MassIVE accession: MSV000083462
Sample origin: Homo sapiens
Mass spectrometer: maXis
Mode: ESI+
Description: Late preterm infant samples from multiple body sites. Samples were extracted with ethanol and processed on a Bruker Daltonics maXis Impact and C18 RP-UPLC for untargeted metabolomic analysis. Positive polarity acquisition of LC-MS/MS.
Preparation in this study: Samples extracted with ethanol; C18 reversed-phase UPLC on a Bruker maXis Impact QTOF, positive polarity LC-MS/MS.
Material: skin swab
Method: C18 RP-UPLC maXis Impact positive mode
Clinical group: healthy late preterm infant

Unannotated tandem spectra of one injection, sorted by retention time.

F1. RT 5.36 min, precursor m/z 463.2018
mass/charge, norm. int.
149.0656, 5
151.0760, 2
227.1327, 3
233.0790, 5
261.1132, 2
347.1164, 22
348.1222, 6
443.2489, 2
461.2569, 5
461.2966, 8
463.2022, 100

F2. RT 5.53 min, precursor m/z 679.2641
mass/charge, norm. int.
335.2254, 2
337.1112, 50
338.1151, 7
363.2226, 3
365.1433, 100
365.2000, 4
366.1467, 26
367.1436, 3
367.2226, 2
385.1965, 4
677.4131, 2

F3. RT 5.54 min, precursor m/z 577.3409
mass/charge, norm. int.
125.0996, 4
175.1002, 4
193.1220, 3
227.1318, 8
233.0872, 4
261.1156, 48
262.1191, 7
263.1308, 3
265.1467, 3
267.1623, 5
337.1107, 100
338.1146, 17
339.1179, 4
363.2218, 3
365.1443, 39
366.1474, 7
371.2169, 3
373.2312, 5
377.2495, 3
387.2101, 4
401.2176, 3
415.2389, 3
419.2519, 3
421.2320, 3
435.2449, 4
437.2625, 4
575.3301, 12
577.3489, 17

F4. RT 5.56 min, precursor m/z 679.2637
mass/charge, norm. int.
337.1111, 52
338.1136, 10
363.2193, 2
365.1427, 100
366.1461, 25
367.1548, 3
383.1807, 2
385.1966, 6
677.3891, 2
677.4221, 3

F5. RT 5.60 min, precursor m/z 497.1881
mass/charge, norm. int.
105.0348, 4
149.0637, 4
233.0830, 6
261.1158, 17
285.0724, 4
353.2122, 4
381.1013, 10
382.0952, 3
494.3256, 4
497.1890, 100

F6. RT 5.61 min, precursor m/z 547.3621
mass/charge, norm. int.
97.1038, 2
123.0863, 2
125.1002, 11
126.1006, 3
135.0868, 2
171.1052, 7
189.1183, 13
213.1095, 2
217.1393, 3
227.1312, 6
233.0815, 19
245.1365, 4
261.1163, 3
307.0995, 6
335.1888, 2
337.0559, 3
337.1121, 100
338.1131, 19
339.1205, 4
359.2505, 3
369.2357, 9
370.2379, 2
387.2433, 14
388.2553, 3
529.3467, 4
545.3567, 16

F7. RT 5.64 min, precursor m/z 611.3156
mass/charge, norm. int.
125.0989, 3
189.1157, 3
197.0831, 4
211.0996, 5
227.1343, 4
262.1203, 2
263.0938, 2
337.1155, 7
338.1204, 2
385.1758, 2
399.0877, 2
401.2222, 3
415.2445, 2
423.2061, 18
424.2146, 6
437.2215, 11
438.2320, 3
441.2083, 2
608.3130, 2
609.3356, 8
611.3161, 100

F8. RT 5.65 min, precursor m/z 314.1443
mass/charge, norm. int.
105.0363, 32
106.0412, 2
149.0627, 100
150.0676, 10
263.0876, 2

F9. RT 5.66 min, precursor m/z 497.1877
mass/charge, norm. int.
135.0834, 1
149.0632, 1
215.0249, 1
233.0833, 25
234.0844, 4
261.1162, 4
277.0779, 1
305.1079, 2
381.1017, 27
382.1039, 7
383.1139, 1
495.2982, 2
497.1870, 100

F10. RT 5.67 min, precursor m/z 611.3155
mass/charge, norm. int.
149.0665, 5
211.0946, 6
217.0482, 6
223.1382, 4
227.1326, 5
233.0797, 4
267.1652, 8
337.1145, 8
365.1397, 6
403.2123, 5
423.2042, 19
437.2269, 13
455.2058, 6
553.2686, 5
609.3452, 8
611.3139, 100

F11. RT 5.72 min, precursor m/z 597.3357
mass/charge, norm. int.
125.0976, 4
189.1190, 3
190.1188, 2
197.0141, 2
199.1373, 2
211.0983, 5
227.1311, 7
251.1353, 2
337.1074, 3
351.2213, 3
353.2040, 3
365.1505, 2
369.2157, 3
371.2195, 2
387.2425, 5
397.2311, 2
407.0648, 4
409.0586, 2
409.2253, 19
410.2364, 6
411.2357, 2
413.2251, 2
415.2498, 3
437.2230, 10
438.2238, 3
594.3115, 3
595.3554, 34
597.3367, 100

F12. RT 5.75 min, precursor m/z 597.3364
mass/charge, norm. int.
125.0979, 4
153.0892, 3
171.1030, 3
189.1186, 4
191.1038, 3
211.0981, 6
227.1313, 9
293.1792, 3
337.1106, 8
351.1808, 4
353.2052, 3
387.2516, 3
407.0695, 7
409.0663, 3
409.2279, 21
410.2221, 5
413.2287, 3
415.2477, 3
437.2277, 10
438.2271, 3
594.3473, 4
595.3582, 35
597.3365, 100

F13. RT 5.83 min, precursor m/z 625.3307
mass/charge, norm. int.
393.9782, 3
437.2230, 4
455.9959, 2
476.0046, 3
477.9989, 4
540.0167, 12
541.0179, 2
558.0261, 4
622.0406, 100
623.0440, 26
625.3324, 11

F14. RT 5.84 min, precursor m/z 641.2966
mass/charge, norm. int.
125.0985, 4
189.1144, 9
214.1180, 3
227.0615, 4
227.1311, 43
228.1396, 12
245.0736, 11
261.1087, 4
263.0868, 26
295.2401, 4
301.1015, 8
303.1178, 5
325.1704, 6
335.2274, 7
337.1113, 15
338.1128, 4
351.1847, 4
415.1725, 12
453.1889, 65
454.1932, 21
455.1931, 5
457.1868, 4
471.2028, 33
472.1974, 12
473.2031, 4
639.3433, 11
639.3827, 8
641.2963, 100

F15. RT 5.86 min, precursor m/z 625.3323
mass/charge, norm. int.
393.9786, 2
455.9953, 2
476.0014, 2
477.9989, 4
540.0164, 11
558.0261, 4
622.0406, 100
623.0437, 27
625.3315, 3

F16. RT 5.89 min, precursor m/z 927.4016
mass/charge, norm. int.
117.0695, 1
305.1969, 2
306.2015, 1
365.2188, 3
366.2253, 2
421.2313, 1
425.2422, 3
426.2549, 1
437.2293, 1
485.2623, 1
499.0511, 1
567.2681, 1
627.2837, 1
687.3142, 2
688.3199, 1
747.3273, 3
748.3439, 2
807.3561, 8
808.3615, 3
809.3681, 1
867.2756, 1
867.3777, 22
868.3805, 10
869.3842, 3
925.3939, 1
927.3998, 100

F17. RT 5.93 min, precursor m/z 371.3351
mass/charge, norm. int.
107.0878, 4
149.0616, 5
215.0257, 6
268.2300, 9
268.2685, 100
269.2740, 14
353.2074, 5
369.2687, 7

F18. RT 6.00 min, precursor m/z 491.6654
mass/charge, norm. int.
105.0357, 28
106.0390, 2
149.0629, 50
150.0664, 5
179.0053, 3
197.0165, 6
215.0274, 9
267.0598, 5
273.0831, 3
285.0711, 8
334.1028, 100
335.1059, 12
336.1000, 2
345.0720, 3
371.0880, 11
372.0923, 2
389.0989, 9
475.1160, 27
476.1191, 8

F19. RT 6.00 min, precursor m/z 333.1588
mass/charge, norm. int.
105.0359, 30
106.0393, 3
149.0628, 100
150.0662, 11
179.0055, 3
197.0166, 5
215.0269, 9

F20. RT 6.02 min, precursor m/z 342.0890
mass/charge, norm. int.
77.0398, 3
95.0518, 5
105.0360, 100
106.0395, 8
148.9904, 2
149.0625, 74
150.0663, 7
150.9877, 17
153.9970, 3
163.0788, 8
168.9974, 9
177.0036, 5
194.9768, 4
195.0138, 13
200.9888, 2
212.9893, 20
213.9910, 2
220.9932, 3
226.9884, 2
231.0017, 7
239.0057, 22
240.0060, 3
257.0149, 5
265.0188, 6
267.0204, 2
283.0319, 25
284.0369, 3
285.0320, 2

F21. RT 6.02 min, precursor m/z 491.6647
mass/charge, norm. int.
105.0359, 30
106.0392, 2
149.0628, 51
150.0659, 6
179.0057, 3
197.0165, 6
215.0273, 10
267.0595, 6
273.0828, 2
285.0708, 8
334.1028, 100
335.1063, 12
336.1009, 2
345.0714, 3
371.0879, 12
372.0906, 2
389.0988, 9
475.1160, 26
476.1194, 8

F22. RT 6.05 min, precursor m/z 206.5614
mass/charge, norm. int.
95.0516, 19
105.0355, 100
150.9886, 8
160.9957, 18
168.9975, 13
179.0049, 67
197.0163, 82

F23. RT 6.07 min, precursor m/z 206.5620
mass/charge, norm. int.
77.0429, 8
95.0515, 32
105.0374, 100
106.0397, 7
117.0043, 12
147.9958, 6
150.9882, 18
160.9945, 21
169.0030, 7
179.0058, 33
197.0165, 76

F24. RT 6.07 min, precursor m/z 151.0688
mass/charge, norm. int.
77.0406, 17
78.0447, 2
95.0513, 29
96.0550, 4
105.0375, 100
106.0410, 14
149.0631, 18

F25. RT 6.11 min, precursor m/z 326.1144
mass/charge, norm. int.
77.0407, 4
95.0518, 5
105.0364, 82
106.0402, 7
149.0636, 100
150.0677, 20
181.0419, 5
197.0164, 4
199.0518, 17
201.0510, 5
207.0521, 5
215.0272, 6
225.0660, 12
303.0777, 9

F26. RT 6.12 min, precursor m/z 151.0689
mass/charge, norm. int.
77.0408, 20
78.0440, 2
95.0514, 33
96.0551, 4
105.0380, 100
106.0407, 13
149.0627, 19

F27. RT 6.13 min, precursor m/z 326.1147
mass/charge, norm. int.
105.0360, 55
106.0399, 5
121.1042, 4
149.0632, 100
150.0640, 6
199.0479, 9
200.0514, 5
201.0493, 5
207.0559, 4
225.0642, 7
303.0755, 5

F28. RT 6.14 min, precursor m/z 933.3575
mass/charge, norm. int.
469.0566, 9
470.0611, 2
619.2370, 100
620.2402, 34
621.2394, 12
622.2395, 3
637.2495, 12
638.2502, 4
669.3475, 3

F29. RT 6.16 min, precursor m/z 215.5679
mass/charge, norm. int.
56.9683, 10
77.0404, 16
95.0501, 24
105.0365, 85
106.0410, 11
160.9933, 31
179.0079, 61
197.0181, 100

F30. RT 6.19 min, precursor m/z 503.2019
mass/charge, norm. int.
105.0359, 11
149.0632, 100
150.0667, 12
193.0919, 4
282.0865, 4
337.1377, 3
501.3256, 3

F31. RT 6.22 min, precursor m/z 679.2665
mass/charge, norm. int.
337.1124, 48
338.1153, 8
365.1440, 100
366.1469, 21
367.1514, 2
383.1859, 3

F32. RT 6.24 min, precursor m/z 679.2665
mass/charge, norm. int.
337.1122, 54
338.1169, 10
365.1445, 100
366.1476, 23
367.1500, 4

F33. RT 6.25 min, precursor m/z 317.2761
mass/charge, norm. int.
105.0363, 35
106.0410, 2
149.0632, 100
150.0661, 12

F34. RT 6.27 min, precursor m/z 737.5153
mass/charge, norm. int.
337.1138, 5
359.2225, 3
365.1329, 5
421.2658, 3
422.2611, 3
423.2354, 4
427.2056, 5
445.2206, 5
674.3193, 4
734.3294, 7
735.3409, 6
735.3923, 5
735.4445, 6
735.5019, 7
737.5146, 100

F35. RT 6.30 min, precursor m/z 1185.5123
mass/charge, norm. int.
1065.4741, 3
1066.5051, 1
1067.4675, 1
1125.3774, 2
1125.4952, 16
1126.5020, 10
1127.4032, 1
1127.4968, 5
1185.5177, 100

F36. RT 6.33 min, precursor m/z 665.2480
mass/charge, norm. int.
337.1118, 58
338.1166, 13
339.1161, 2
351.1288, 100
352.1319, 19
353.1296, 3
371.2167, 4
373.2354, 4

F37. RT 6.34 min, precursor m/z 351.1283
mass/charge, norm. int.
95.0899, 5
147.1183, 5
351.1275, 100

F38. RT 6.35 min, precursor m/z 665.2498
mass/charge, norm. int.
337.1126, 77
338.1159, 14
351.1286, 100
352.1311, 24
353.1331, 3

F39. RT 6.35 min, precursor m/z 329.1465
mass/charge, norm. int.
91.0563, 3
105.0369, 20
109.0643, 2
119.0523, 41
149.0635, 100
150.0672, 7
163.0791, 59
164.0830, 5

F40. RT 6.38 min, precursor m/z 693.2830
mass/charge, norm. int.
337.1149, 11
351.1269, 74
352.1319, 16
365.1441, 100
366.1467, 27
377.2042, 5
377.2358, 10
381.2325, 7
383.1863, 6
690.4245, 6
691.3296, 5
691.3946, 10
691.4167, 11
691.4705, 11

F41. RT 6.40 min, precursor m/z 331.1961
mass/charge, norm. int.
105.0361, 29
119.0521, 14
149.0633, 100
150.0654, 9
163.0779, 19
215.0251, 2
267.0584, 2
331.1950, 8

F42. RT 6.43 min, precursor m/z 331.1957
mass/charge, norm. int.
105.0364, 28
119.0511, 12
149.0632, 100
150.0664, 10
163.0789, 12
215.0330, 2
331.1987, 5

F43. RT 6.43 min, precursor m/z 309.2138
mass/charge, norm. int.
105.0362, 10
107.0891, 4
123.0457, 4
123.0816, 4
125.1005, 5
131.0882, 4
145.1061, 4
147.0862, 3
149.0643, 10
151.1166, 3
165.0956, 100
165.1270, 4
166.0972, 17
167.1141, 5
179.1127, 7
193.1266, 50
194.1337, 6
195.1034, 4
205.1635, 4
291.2045, 8

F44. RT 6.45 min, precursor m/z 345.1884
mass/charge, norm. int.
105.0369, 100
119.0530, 13
149.0654, 13
163.0799, 90
164.0851, 15
215.0300, 9
233.0626, 5
289.1270, 27
345.1883, 81

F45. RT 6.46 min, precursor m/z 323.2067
mass/charge, norm. int.
105.0342, 2
109.0073, 10
137.0029, 100
138.0060, 4
155.0144, 19
211.0785, 5
215.0311, 3

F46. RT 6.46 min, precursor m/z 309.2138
mass/charge, norm. int.
105.0661, 4
123.0489, 4
135.0831, 5
149.0645, 11
165.0949, 100
166.0984, 14
179.1072, 7
193.1286, 35
194.1333, 5
263.2070, 6

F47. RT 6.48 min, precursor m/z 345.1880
mass/charge, norm. int.
105.0357, 100
106.0394, 11
119.0503, 7
149.0657, 8
163.0789, 100
164.0836, 15
233.0563, 5
289.1225, 10
345.1878, 33

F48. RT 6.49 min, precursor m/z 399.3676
mass/charge, norm. int.
105.0310, 4
149.0624, 10
197.0147, 5
215.0300, 8
267.0603, 4
296.3015, 100
297.3026, 18
311.2018, 3
329.1998, 3

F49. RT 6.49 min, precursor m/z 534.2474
mass/charge, norm. int.
105.0361, 4
149.0627, 100
150.0665, 7
193.0925, 6
347.1201, 4
415.3040, 4
417.1627, 4
531.2990, 4
531.3770, 19
532.3835, 7

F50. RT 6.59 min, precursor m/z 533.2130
mass/charge, norm. int.
105.0364, 75
106.0394, 5
149.0645, 3
160.9953, 2
163.0791, 69
164.0813, 6
179.0042, 5
197.0174, 8
215.0274, 12
301.1151, 2
341.0779, 4
359.0893, 4
362.1359, 89
363.1395, 9
364.1349, 3
399.1197, 14
503.1499, 100
504.1530, 35
505.1570, 6
507.1452, 3
521.1606, 14
522.1660, 3
531.3755, 8

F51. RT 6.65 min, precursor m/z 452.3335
mass/charge, norm. int.
89.0634, 8
105.0319, 6
107.0746, 5
111.0477, 8
145.1264, 23
146.1325, 5
155.0739, 100
156.0798, 16
157.0903, 32
158.0973, 6
163.0825, 8
163.1367, 36
173.0861, 16
197.0198, 6
217.1156, 17
255.1663, 15
261.1422, 10
295.0826, 6
317.2036, 25
449.2628, 17
450.2618, 12
